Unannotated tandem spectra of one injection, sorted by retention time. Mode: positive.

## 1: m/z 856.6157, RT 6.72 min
strong (>30%): 184.072 694.643
medium (5-30%): 657.574 673.521

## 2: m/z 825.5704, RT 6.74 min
strong (>30%): 767.499 86.097
medium (5-30%): 162.955 184.074 766.539 644.595 542.301 643.503
weak (<5%): 97.065

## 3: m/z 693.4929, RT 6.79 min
strong (>30%): 100.113 489.035

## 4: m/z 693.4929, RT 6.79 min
strong (>30%): 693.489
medium (5-30%): 357.258 611.539

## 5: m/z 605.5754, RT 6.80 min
strong (>30%): 346.333 570.543 299.257
medium (5-30%): 107.085 109.103 347.336 272.298 300.261 67.056 571.547

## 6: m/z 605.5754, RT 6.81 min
strong (>30%): 346.334 570.548 299.258
medium (5-30%): 80.061 300.260 571.551 346.275
weak (<5%): 347.341

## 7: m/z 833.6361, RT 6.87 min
strong (>30%): 184.074
medium (5-30%): 833.641 185.073 654.615 133.083 774.573 653.633 337.270
weak (<5%): 775.635

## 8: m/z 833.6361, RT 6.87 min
strong (>30%): 184.074
medium (5-30%): 671.631 185.078 125.000 133.083 670.631 797.756 801.924 266.255
weak (<5%): 415.048

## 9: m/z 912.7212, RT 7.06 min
strong (>30%): 912.734 877.729 595.479
medium (5-30%): 185.093 73.047 148.122 878.730 594.462 597.489 535.475

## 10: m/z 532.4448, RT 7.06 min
strong (>30%): 329.215 515.411
medium (5-30%): 143.017 348.229 437.739

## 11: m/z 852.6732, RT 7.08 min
strong (>30%): 852.675 184.072
medium (5-30%): 83.050 608.572 535.434 793.630 799.685 185.073 273.184
weak (<5%): 510.449

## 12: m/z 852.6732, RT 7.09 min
strong (>30%): 184.072 309.283
medium (5-30%): 710.203 523.472 741.639 565.480 809.698 817.701 793.574

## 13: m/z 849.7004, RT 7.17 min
strong (>30%): 117.090 790.606 341.209 571.512 477.358
medium (5-30%): 791.604 473.403 672.670 574.492 549.484

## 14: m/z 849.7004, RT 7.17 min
strong (>30%): 295.103 283.047 591.490 459.327
medium (5-30%): 370.120

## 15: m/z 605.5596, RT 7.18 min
strong (>30%): 605.552
medium (5-30%): 264.265 252.263 526.898 265.275
weak (<5%): 89.058 283.281

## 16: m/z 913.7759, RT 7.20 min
strong (>30%): 615.495 616.495 599.502 879.745 135.115 279.231 896.738 600.506 617.510 596.481

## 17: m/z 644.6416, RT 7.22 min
strong (>30%): 278.289 264.265 389.303
medium (5-30%): 279.286 250.254 85.102 459.277 343.311 487.471

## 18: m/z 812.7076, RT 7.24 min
strong (>30%): 184.072
medium (5-30%): 794.687 632.641 628.529 135.021 571.456

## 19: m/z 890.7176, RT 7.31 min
strong (>30%): 576.500 577.512 575.500 599.504 337.277 617.509 95.085 147.115 217.193 592.492

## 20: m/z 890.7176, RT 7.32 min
strong (>30%): 890.705 576.503 855.737 259.204
medium (5-30%): 617.502 592.507 140.065 280.234 594.460 214.842

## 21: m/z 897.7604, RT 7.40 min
strong (>30%): 839.624 615.490 100.112 741.554 617.505

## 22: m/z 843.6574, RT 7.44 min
strong (>30%): 184.073
medium (5-30%): 89.062 569.456 71.073 338.285

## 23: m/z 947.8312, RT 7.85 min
strong (>30%): 649.513 603.534
medium (5-30%): 627.535 696.442

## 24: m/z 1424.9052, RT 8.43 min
strong (>30%): 429.085 282.052 593.650 355.067 668.168
medium (5-30%): 356.071 431.079 369.129 565.167 824.724

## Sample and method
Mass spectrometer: 6560 Q-TOF LC/MS
Study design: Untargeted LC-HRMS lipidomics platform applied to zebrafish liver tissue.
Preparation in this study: Lipid extraction of zebrafish liver; LC-MS/MS on an Agilent 6560 ion mobility Q-TOF, MS2 acquisition of pooled QC samples.
Run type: pooled QC
Study: Lipidomics of zebrafish liver tissues
